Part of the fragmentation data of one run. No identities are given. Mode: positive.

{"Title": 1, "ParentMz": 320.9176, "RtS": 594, "x": [121.0403,123.0860,161.1387,179.1378,187.0895,205.2230,253.0750,261.2110,265.1104,266.2166,279.1805,285.1887,301.2499,303.2466], "h": [12,12,14,100,15,14,18,22,57,11,13,15,14,71]}

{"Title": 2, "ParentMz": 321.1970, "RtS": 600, "x": [109.0342,135.1210,151.0430,179.1125,222.1091,236.1469,257.1574,265.1052,266.0935,283.1727,301.1170,301.3082,302.2104,303.1609], "h": [14,14,42,41,10,10,12,45,12,15,51,19,9,100]}

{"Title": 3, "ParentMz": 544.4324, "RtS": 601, "x": [255.1664,482.2733,483.2122,508.2074,509.1686,510.2556,511.1774,514.2119,518.2535,525.3024,526.2307,527.2172,528.2070,529.1450], "h": [25,9,9,21,14,17,9,11,15,17,100,46,44,8]}

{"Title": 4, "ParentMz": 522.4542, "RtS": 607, "x": [184.0527,185.0288,504.3200,505.2759,506.3351], "h": [100,6,89,25,4]}

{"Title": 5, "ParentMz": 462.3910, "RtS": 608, "x": [187.1293,203.1568,204.0432,241.1622,258.0225,259.2195,358.1867,364.1504,374.0601,388.0855,434.2058,443.2965,444.2191,445.1814], "h": [6,9,8,14,11,5,7,6,6,7,11,5,100,23]}

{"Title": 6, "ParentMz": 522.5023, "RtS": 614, "x": [184.0468,184.9962,356.2902,418.3153,433.2534,434.2678,461.2476,503.1780,504.3148,505.3070,506.2390], "h": [98,5,4,5,6,4,5,6,100,33,8]}

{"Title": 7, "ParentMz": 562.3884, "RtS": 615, "x": [439.1670,481.2365,497.2121,508.1887,509.2022,510.1890,526.2186,527.2032,528.2897,542.3256,543.2649,544.2021,545.1853,546.2516], "h": [11,10,10,11,56,24,83,63,14,10,25,100,79,15]}

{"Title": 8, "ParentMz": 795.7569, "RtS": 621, "x": [268.0372,422.2128,510.2401,511.1599,528.2267,595.2689,596.2408,645.2775,646.2648,663.2679,664.2453,777.3223,778.3207,779.3244], "h": [24,6,6,5,9,27,7,50,26,76,30,100,49,9]}

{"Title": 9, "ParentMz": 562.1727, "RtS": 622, "x": [410.2023,478.3622,481.2112,497.2424,509.2408,510.1992,524.2216,525.2433,526.1910,527.2459,542.2540,543.2031,544.1780,545.2216], "h": [14,13,18,13,44,15,36,28,47,24,100,74,85,51]}

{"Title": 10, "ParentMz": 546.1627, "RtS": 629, "x": [255.2050,483.2543,499.2557,510.2908,511.2413,512.2830,526.3259,528.3192,529.2156,530.1953], "h": [4,7,4,5,12,4,4,9,100,37]}

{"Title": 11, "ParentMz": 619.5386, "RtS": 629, "x": [204.1468,307.0635,309.1219,331.2557,368.0897,375.0668,419.1685,420.2065,499.3304,531.3665,560.1160,586.2855,601.2188,602.3372], "h": [7,11,6,8,9,9,100,30,14,18,5,7,12,9]}

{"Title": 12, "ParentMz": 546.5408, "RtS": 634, "x": [255.1447,465.2502,467.1843,483.2311,484.2820,492.2102,493.1503,510.2303,511.2092,512.2410,528.2848,529.2240,530.2170,531.1797], "h": [23,6,7,11,7,6,7,19,31,7,14,100,29,8]}

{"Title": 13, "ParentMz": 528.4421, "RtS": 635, "x": [255.1022,295.1737,335.1954,336.1524,361.1989,470.2613,482.3507,483.2955,493.2539,498.2492,499.2236,510.2631,511.2710,512.2320], "h": [22,9,27,12,14,10,24,12,14,12,11,100,59,11]}

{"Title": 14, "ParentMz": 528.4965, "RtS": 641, "x": [229.1776,254.0918,255.1500,256.1218,335.2141,404.2421,422.2478,482.2896,483.3164,485.2083,499.2790,510.2615,511.2249,512.2255], "h": [12,18,68,16,26,14,17,22,11,12,10,100,48,10]}

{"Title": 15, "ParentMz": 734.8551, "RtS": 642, "x": [438.1595,586.2423,600.2408,614.2811,626.2751,628.1943,652.2977,688.3950,689.4265,707.3953,714.4180,716.3807,717.3236,718.3179], "h": [65,82,62,31,33,31,71,57,36,34,39,100,70,46]}

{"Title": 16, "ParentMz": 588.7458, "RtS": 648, "x": [460.1854,520.1735,521.1572,528.2326,551.2668,569.2907,570.2489,571.2281,572.2338,573.2958], "h": [5,29,8,8,5,9,100,40,11,6]}

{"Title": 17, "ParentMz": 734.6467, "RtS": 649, "x": [586.2070,600.2328,626.2599,627.2303,629.3441,652.2848,688.4240,689.3859,714.4077,715.3010,716.3242,717.3115,718.4277,732.3005], "h": [42,37,34,34,20,22,32,22,44,54,76,100,22,49]}

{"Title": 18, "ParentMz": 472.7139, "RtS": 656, "x": [198.1240,216.1413,217.1095,282.2137,300.2151,436.3312,453.4037,454.3850,455.3406,456.2937], "h": [23,100,13,7,6,6,6,65,20,8]}

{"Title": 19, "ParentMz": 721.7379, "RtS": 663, "x": [433.2609,477.2147,521.2252,522.2646,633.3698,646.3763,685.2070,702.2247,704.2584], "h": [5,9,100,39,9,4,5,4,6]}

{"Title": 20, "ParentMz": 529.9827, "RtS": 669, "x": [255.1373,297.0682,335.2747,363.1505,368.3785,404.1604,469.2421,472.2661,495.3051,500.2782,510.2666,511.3022,512.2527,513.2384], "h": [6,6,8,6,32,5,5,7,7,10,64,42,100,37]}

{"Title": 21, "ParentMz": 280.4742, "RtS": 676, "x": [123.1368,135.1130,147.1309,149.0916,161.0943,163.1696,165.1233,175.1248,184.1375,189.1423,245.1888,246.1995,263.2020,264.2213], "h": [8,7,7,10,7,7,11,9,6,7,81,12,100,16]}

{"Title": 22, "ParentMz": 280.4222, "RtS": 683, "x": [109.1117,123.0733,147.1000,149.1002,161.1016,163.1161,175.1384,179.1915,189.1333,217.1592,245.1971,246.1734,263.1965,264.1565], "h": [6,6,8,9,8,7,7,7,10,8,100,8,94,7]}

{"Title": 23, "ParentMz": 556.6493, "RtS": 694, "x": [200.0788,273.9962,279.2354,285.9918,287.0602,380.1306,381.1870,420.1789,439.3367,460.2762,486.2499,514.1887,538.3298,539.3402], "h": [16,18,19,72,24,100,24,100,30,19,20,17,99,48]}

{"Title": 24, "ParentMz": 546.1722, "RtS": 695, "x": [283.2443,323.1893,375.2310,377.2216,394.2717,420.1495,436.2196,438.2087,510.2560,511.2672,526.2599,527.2171,528.2390,529.2045], "h": [7,8,6,6,15,8,15,9,22,12,16,18,100,39]}

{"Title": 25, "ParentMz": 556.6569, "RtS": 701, "x": [200.0002,255.1408,286.0132,380.1412,381.1637,389.1657,418.2139,420.1745,421.1887,459.1670,537.2987,538.2821,539.3145,540.2484], "h": [16,18,16,37,17,16,10,100,19,10,41,47,21,11]}

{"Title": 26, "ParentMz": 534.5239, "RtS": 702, "x": [213.1588,252.1115,283.2290,284.2149,307.2050,367.2415,368.2220,424.2561,516.3083,517.2828], "h": [13,7,39,6,7,17,5,6,100,33]}

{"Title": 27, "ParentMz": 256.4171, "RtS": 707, "x": [100.0569,102.1143,107.0837,111.0980,116.0750,121.0797,130.1322,144.1279,158.1854,172.1269,186.2229,200.2046,214.1851,237.1782], "h": [10,100,10,9,73,18,21,23,22,25,31,31,31,14]}

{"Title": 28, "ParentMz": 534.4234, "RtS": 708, "x": [213.1115,234.0609,278.2661,283.2108,307.1746,325.2061,367.2774,368.2492,464.2662,515.2406,516.2902,517.2711], "h": [7,5,4,34,6,6,8,5,5,6,100,30]}

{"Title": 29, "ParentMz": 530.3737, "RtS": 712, "x": [281.1945,295.2406,305.1785,323.1945,324.1741,422.2457,460.2414,462.2268,463.1985,494.2122,495.2442,512.2616,513.2339,514.1959], "h": [9,18,22,38,11,8,9,89,26,8,18,100,58,15]}

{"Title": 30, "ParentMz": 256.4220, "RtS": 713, "x": [100.0839,116.0963,130.0618,135.0354,141.0530,144.0544,157.0700,163.1570,186.1763,200.1164,213.0211,219.1220,220.1462,237.0563], "h": [16,100,33,54,16,41,38,23,51,49,17,58,16,47]}

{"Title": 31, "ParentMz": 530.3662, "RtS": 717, "x": [255.1222,281.1828,295.2640,305.1821,323.2175,324.2158,422.2176,462.2075,463.1906,495.2391,511.2348,512.2375,513.2401,514.2246], "h": [8,10,16,11,37,11,9,100,33,12,28,87,69,15]}

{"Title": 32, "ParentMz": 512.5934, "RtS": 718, "x": [171.1372,229.1675,281.1391,295.1889,305.1569,323.1619,324.1425,335.2007,377.2092,404.2179,406.2205,429.2447,494.2539,495.2531], "h": [26,16,16,27,28,100,18,40,19,21,18,15,25,33]}

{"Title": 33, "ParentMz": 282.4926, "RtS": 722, "x": [109.0838,121.1080,135.1175,149.1015,151.1902,163.1584,167.0835,177.1419,181.1116,191.1361,247.2016,248.2268,265.1985,266.2531], "h": [6,10,11,11,5,7,5,7,4,5,100,19,61,14]}

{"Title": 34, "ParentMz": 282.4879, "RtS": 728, "x": [109.1323,121.0971,135.1225,149.1174,151.1540,163.1479,165.1482,177.1970,191.1758,198.2092,247.1960,248.2345,265.2189,266.2567], "h": [7,8,12,18,7,15,6,9,12,5,100,18,66,16]}

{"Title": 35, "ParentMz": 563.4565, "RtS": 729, "x": [247.1976,265.2477,282.2526,283.2638,544.2001,545.1513], "h": [8,10,100,18,13,4]}

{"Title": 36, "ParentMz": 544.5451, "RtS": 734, "x": [175.1415,281.2350,295.3050,323.2436,375.2312,393.2374,420.2102,438.1949,508.2348,509.2078,516.2189,526.2365,527.2343,528.2481], "h": [9,10,10,10,16,9,18,8,22,16,8,100,47,15]}

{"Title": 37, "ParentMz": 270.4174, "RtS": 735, "x": [102.1110,109.0859,111.0639,123.0868,125.0417,130.1300,135.0826,149.0427,158.1601,163.1533,172.1262,186.1401,214.1998,228.2332], "h": [100,11,12,9,8,15,13,20,21,11,15,21,40,14]}

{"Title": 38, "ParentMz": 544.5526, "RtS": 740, "x": [281.2211,295.2225,323.2569,375.2006,393.2220,476.1838,477.2019,483.3282,508.1978,509.2034,510.2264,526.2356,527.2268,528.2363], "h": [20,26,13,18,11,87,24,11,21,22,12,100,32,48]}

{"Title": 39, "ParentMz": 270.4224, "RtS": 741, "x": [102.1042,116.0756,123.0969,130.1069,135.1559,144.0146,158.1494,172.1136,186.0427,200.0550,214.1508,233.0647,251.1586,252.1007], "h": [100,23,8,27,14,7,16,23,11,7,15,12,23,7]}

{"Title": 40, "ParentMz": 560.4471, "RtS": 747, "x": [281.1727,295.2285,305.2220,323.2073,324.2340,344.1231,492.2331,493.2017,510.2401,511.2275,528.2321,541.3319,542.2682,543.3157], "h": [13,15,14,68,16,14,100,33,13,16,18,15,38,23]}

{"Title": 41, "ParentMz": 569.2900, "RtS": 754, "x": [245.0173,259.0527,260.0698,271.0523,289.0501,290.0603,368.3154,550.2363,551.2573,552.3033], "h": [5,20,5,4,100,14,8,6,6,5]}

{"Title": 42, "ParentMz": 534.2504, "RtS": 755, "x": [168.0449,213.1363,252.0471,283.2117,307.2204,349.1807,367.2031,406.1772,424.2465,438.2295,514.2546,515.1984,516.2892,517.2845], "h": [6,9,7,30,9,5,18,10,7,6,6,8,100,38]}

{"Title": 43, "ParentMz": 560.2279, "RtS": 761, "x": [281.2308,282.2144,295.2411,323.2039,324.2192,434.2346,452.1938,492.2278,493.2542,510.2606,511.1972,528.2057,542.2372,543.2144], "h": [84,21,14,91,18,11,14,18,13,26,21,10,100,27]}

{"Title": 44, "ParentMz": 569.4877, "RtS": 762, "x": [244.9139,246.0111,284.3049,289.0659,290.0659,291.0334,368.3288,493.2996,494.4242,525.2382,534.2980,550.2516,551.2345,552.3439], "h": [24,17,14,100,13,12,53,25,15,14,12,16,45,56]}

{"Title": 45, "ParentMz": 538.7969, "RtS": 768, "x": [255.0103,258.9732,389.1463,398.3038,404.1241,405.0985,418.1623,420.0649,493.2735,496.2100,519.2203,520.3060,521.1666,522.2719], "h": [19,100,81,15,18,9,21,9,8,7,14,11,7,10]}

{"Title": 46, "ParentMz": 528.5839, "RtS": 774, "x": [253.1430,254.1656,295.1976,305.2009,306.2365,323.2248,324.1949,456.2229,457.2307,457.7146,458.1578,459.2087,510.2039,511.2046], "h": [35,10,10,24,10,100,27,45,12,8,99,19,46,21]}

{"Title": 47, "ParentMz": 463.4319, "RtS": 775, "x": [145.0637,255.1198,310.2148,355.1750,356.2096,444.2375,445.1802,446.3255], "h": [4,5,5,100,17,27,8,7]}

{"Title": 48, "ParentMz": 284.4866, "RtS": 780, "x": [100.0765,116.1004,130.1475,135.1411,144.1468,158.2011,172.1207,186.1186,200.1588,214.1462,228.2294,246.9158,265.1903,266.2063], "h": [28,100,37,30,59,48,33,65,86,59,65,32,71,28]}

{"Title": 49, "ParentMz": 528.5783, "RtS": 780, "x": [251.0854,253.1280,295.2094,305.2033,306.2612,323.2024,324.1844,456.2081,457.3245,458.2137,459.0698,510.2528,511.2296,512.2671], "h": [29,35,19,29,12,100,23,34,15,96,36,56,41,17]}

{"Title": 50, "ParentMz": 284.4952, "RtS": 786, "x": [102.0859,109.0967,116.1147,135.0816,149.1235,158.1763,163.0711,172.0870,186.1211,214.2535,247.1915,248.1813,265.2268,266.1826], "h": [45,14,10,9,13,10,10,10,9,9,72,20,100,23]}

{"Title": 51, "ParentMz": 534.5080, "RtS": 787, "x": [168.0816,283.2069,284.2008,307.1996,349.2223,367.2297,368.2620,406.1409,407.1955,424.2219,425.2307,438.1712,516.2983,517.3233], "h": [12,27,8,6,18,36,7,13,7,20,8,7,100,30]}

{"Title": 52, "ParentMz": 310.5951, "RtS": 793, "x": [111.1135,121.1251,123.0441,135.0909,149.1131,163.1548,177.0985,198.1679,205.1395,219.2130,275.2130,276.2581,293.2460,294.2069], "h": [9,11,6,18,20,14,12,7,8,6,100,16,99,15]}

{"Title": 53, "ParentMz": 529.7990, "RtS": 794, "x": [281.2018,295.2521,305.2089,323.2227,324.2234,418.0879,420.2224,460.1728,462.1617,472.2177,510.2448,511.2610,512.2316,513.2484], "h": [36,21,20,100,26,18,23,22,23,15,68,56,37,42]}

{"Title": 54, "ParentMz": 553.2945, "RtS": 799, "x": [273.0406,274.0713,475.2944,476.3713], "h": [100,13,10,4]}

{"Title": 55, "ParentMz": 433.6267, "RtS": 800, "x": [168.0532,228.0081,302.2180,311.3579,312.3799,365.2483,381.2405,411.3317,412.0908,412.2838,413.1784,415.1500,428.3485,429.2923], "h": [27,48,24,69,38,32,28,35,42,78,66,51,49,100]}

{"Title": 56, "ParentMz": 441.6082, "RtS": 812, "x": [147.0944,179.1081,187.1138,191.1398,215.1139,225.0955,227.0978,233.1675,235.0811,241.0935,247.0968,287.1724,405.3116,423.3264], "h": [46,75,64,50,47,53,56,100,48,46,46,43,68,70]}

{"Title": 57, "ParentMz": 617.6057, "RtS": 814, "x": [318.2630,319.2466,320.1588,334.2819,335.2361,336.1774,571.3785,572.2727,573.3984,597.3973,598.4139,599.3752,600.3531,601.4127], "h": [42,52,38,36,62,83,39,37,31,55,100,71,61,61]}

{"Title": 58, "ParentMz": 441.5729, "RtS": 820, "x": [189.1085,203.0123,243.0171,245.2164,287.0385,331.1818,345.2354,359.4240,369.1694,397.1684,422.3076,423.2066,424.3917,425.2748], "h": [30,29,26,27,27,40,48,29,37,33,33,100,56,51]}

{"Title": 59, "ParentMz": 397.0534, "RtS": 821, "x": [185.0668,241.1401,251.0903,252.0794,269.1863,271.1707,293.2047,294.2280,311.1574,312.2239,325.2188,337.2730,377.2811,378.2701], "h": [14,18,14,12,34,13,32,14,100,20,17,15,94,34]}

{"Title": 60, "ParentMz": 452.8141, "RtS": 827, "x": [172.2102,184.1611,310.3456,312.3328,313.3502], "h": [8,4,12,100,21]}

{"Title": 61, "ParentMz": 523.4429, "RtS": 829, "x": [242.9960,245.0183,270.2791,298.3453,303.2128,370.2999,391.3292,477.3107,486.3040,487.2982,504.2732,505.2440,506.4064,507.2878], "h": [100,27,56,63,25,16,16,17,19,17,56,26,24,36]}

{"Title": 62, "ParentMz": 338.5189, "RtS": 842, "x": [109.1177,121.1483,135.1618,149.1326,163.1570,177.1770,205.2299,226.2006,233.2527,254.1962,303.2842,304.3155,321.3041,322.2983], "h": [6,8,15,11,9,9,10,6,7,7,100,22,94,27]}

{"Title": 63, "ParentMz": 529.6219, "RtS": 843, "x": [251.1182,273.0551,274.0167,323.2188,462.1881,493.2924,511.2595,512.2436,513.1915], "h": [7,100,14,4,10,4,10,7,6]}

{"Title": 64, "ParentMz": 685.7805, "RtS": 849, "x": [303.1156,313.1023,512.2109,513.2724,522.1161,585.3842,587.3347,609.3970,648.2766,648.4949,649.3922,666.5164,667.3116,683.5476], "h": [46,100,38,44,44,60,44,38,44,51,78,39,51,45]}

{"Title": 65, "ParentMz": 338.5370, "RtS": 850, "x": [111.1212,121.1072,135.0927,149.1153,163.1267,177.1193,191.1648,247.1939,268.2316,282.2089,303.2950,304.2651,321.2822,322.2898], "h": [9,10,11,11,11,10,13,7,11,8,100,22,99,22]}

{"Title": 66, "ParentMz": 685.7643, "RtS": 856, "x": [267.1097,323.1097,324.2362,422.1783,483.1350,510.2696,511.2185,528.2877,555.2932,575.2408,582.3478,647.4131,649.2695,667.3828], "h": [42,81,43,32,35,53,71,66,100,32,35,38,64,52]}

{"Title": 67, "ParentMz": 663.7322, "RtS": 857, "x": [495.2769,496.2937,551.2793,552.2679,553.2751,607.3076,608.3510], "h": [28,20,87,36,7,100,30]}

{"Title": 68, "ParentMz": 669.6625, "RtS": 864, "x": [288.1302,323.1728,324.2368,365.2084,510.2605,511.2420,512.2768,528.2405,529.1935,561.2423,581.2306,587.2698,597.2172,652.3561], "h": [39,95,22,37,40,58,39,100,22,35,56,25,25,42]}

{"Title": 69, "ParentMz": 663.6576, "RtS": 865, "x": [336.0988,489.3863,495.2666,496.2659,549.3130,551.2664,551.9142,552.2400,593.3794,607.2980,608.3083,629.3884], "h": [5,4,27,19,4,89,4,25,35,100,27,10]}

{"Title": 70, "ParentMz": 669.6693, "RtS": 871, "x": [288.1008,323.1682,335.2401,365.2198,510.1503,511.2078,512.3035,528.2538,561.2782,581.2892,587.1819,597.2352,651.3058,652.2894], "h": [34,41,38,32,33,49,34,100,24,28,23,25,35,46]}

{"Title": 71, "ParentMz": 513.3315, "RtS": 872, "x": [196.9546,197.1667,213.0560,255.1151,256.0768,257.0764,377.3656,389.1859,399.2718,485.3099,494.2627,496.3035,511.2047,511.4290], "h": [7,7,13,100,7,9,6,8,8,12,12,18,21,10]}

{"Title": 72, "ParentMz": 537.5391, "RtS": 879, "x": [197.0900,213.0246,255.1092,256.0949], "h": [13,9,100,13]}

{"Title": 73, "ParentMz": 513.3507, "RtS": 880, "x": [233.0853,255.1007,256.0987,283.2891,327.1976,371.1532,445.3840,477.3622,493.2582,494.3002,495.0552,495.3278,496.3044,511.1981], "h": [33,100,47,20,32,21,44,48,27,34,24,26,52,98]}

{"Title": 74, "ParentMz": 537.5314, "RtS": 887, "x": [197.1064,213.1393,233.0475,251.1204,253.1265,255.1080,256.1125,259.1015,298.3295,491.1635,497.2228,505.3335,518.3038,520.4371], "h": [12,7,14,6,5,100,12,5,8,4,16,5,9,6]}

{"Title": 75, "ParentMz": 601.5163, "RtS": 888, "x": [318.1544,319.1648,321.2443,349.1442,350.1420,459.3013,460.3293,528.2713,545.4111,582.3192,583.2186,584.3741,599.2670,599.4515], "h": [10,15,8,100,27,13,8,8,10,13,9,9,76,20]}

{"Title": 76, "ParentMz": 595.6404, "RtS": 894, "x": [255.1352,271.0859,313.1610,314.1656], "h": [27,17,100,17]}

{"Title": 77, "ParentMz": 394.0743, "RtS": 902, "x": [134.0932,135.0984,211.1452,251.1753,252.1649,267.1137,268.1290,269.1598,282.1724,322.2300,323.2515,335.2285,336.2211,375.1805], "h": [100,9,5,7,5,10,61,20,5,26,34,8,7,5]}

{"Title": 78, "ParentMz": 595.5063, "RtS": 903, "x": [255.0898,271.1189,313.1785,314.0879,317.1403], "h": [27,16,100,6,7]}

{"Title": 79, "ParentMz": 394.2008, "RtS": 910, "x": [134.0970,135.0949,252.1564,268.1024,269.1121,282.1760,322.2054,323.2184,324.2155], "h": [100,9,5,22,9,7,30,38,7]}

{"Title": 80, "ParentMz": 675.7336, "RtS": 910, "x": [262.9835,263.1552,264.0691,391.0860,419.1666,420.1038,541.3044,542.2122,550.2094,645.3361,656.4216], "h": [13,5,7,4,62,13,100,26,4,4,6]}

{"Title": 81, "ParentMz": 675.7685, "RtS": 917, "x": [263.0825,335.1351,391.2301,419.1275,420.1444,501.2472,503.2539,541.2848,542.3138,637.4879,638.4072,655.3609,657.4246,673.4779], "h": [17,19,23,81,18,22,21,100,31,34,33,22,20,42]}

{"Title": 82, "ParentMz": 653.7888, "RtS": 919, "x": [271.0862,313.1816,317.1632,329.1507,371.1769,372.2102,373.2595], "h": [7,34,16,18,100,15,9]}

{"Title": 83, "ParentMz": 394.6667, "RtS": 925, "x": [134.1035,135.1036,251.1343,268.1321,269.1130,283.1857,293.1520,308.1907,311.1946,322.1993,323.2065,337.2857,377.2497,378.3011], "h": [100,12,19,20,28,9,17,10,30,35,55,9,28,11]}

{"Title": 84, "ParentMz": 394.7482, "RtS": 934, "x": [134.1158,135.0726,173.0891,251.0913,268.1179,269.1593,282.1744,293.1941,311.2013,322.2414,323.1757,335.2189,337.2533,377.2466], "h": [100,15,17,14,25,78,19,14,28,22,44,14,17,32]}

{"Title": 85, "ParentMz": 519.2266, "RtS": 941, "x": [195.1172,237.0990,306.0871,313.0458,349.0998,451.2264,473.2064,477.3105,478.2988,479.4160,499.3982,501.4391,502.3080,517.2811], "h": [8,45,8,9,13,8,7,100,33,13,8,9,8,72]}

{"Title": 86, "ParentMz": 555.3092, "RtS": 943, "x": [273.0874,461.3693,462.3360,519.3799,520.3737], "h": [4,18,5,100,29]}

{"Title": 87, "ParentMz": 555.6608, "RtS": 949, "x": [273.0668,461.3788,462.3793,519.3633,520.3922,521.3542], "h": [4,18,4,100,27,6]}

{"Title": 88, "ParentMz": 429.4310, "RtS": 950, "x": [161.0670,226.8546,235.1211,261.1315,302.0869,309.1854,310.1897,311.2330,312.2512,314.9908,409.2934,410.3581,411.2839,412.2017], "h": [12,15,10,42,12,69,10,100,30,10,11,34,15,26]}

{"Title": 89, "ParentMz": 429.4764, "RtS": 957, "x": [202.9906,246.9912,261.0138,309.2860,310.2078,311.2961,312.2912,326.0275,369.2992,393.2522,394.2588,410.3004,411.2656,412.2563], "h": [9,11,31,72,14,100,21,9,13,20,31,13,36,35]}

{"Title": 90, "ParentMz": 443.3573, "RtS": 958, "x": [177.1283,186.1371,187.1194,261.1116,282.2325,283.2373,300.2598,311.1441,424.4304,425.3159], "h": [4,100,10,11,20,6,28,7,15,13]}

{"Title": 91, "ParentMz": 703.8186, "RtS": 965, "x": [262.9354,377.0425,419.1274,420.1703,420.3857,435.1971,447.1782,569.3684,570.3281,571.2994,685.3443], "h": [5,4,69,15,5,5,5,100,32,7,4]}

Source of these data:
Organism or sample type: Fungi
Instrument: amaZon X
Preparation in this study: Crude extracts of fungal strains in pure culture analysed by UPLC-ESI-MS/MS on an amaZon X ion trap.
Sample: method: UPLC-ESI-MS/MS, amaZon X; setting: root endosphere isolate; material: crude extract of pure fungal culture
Data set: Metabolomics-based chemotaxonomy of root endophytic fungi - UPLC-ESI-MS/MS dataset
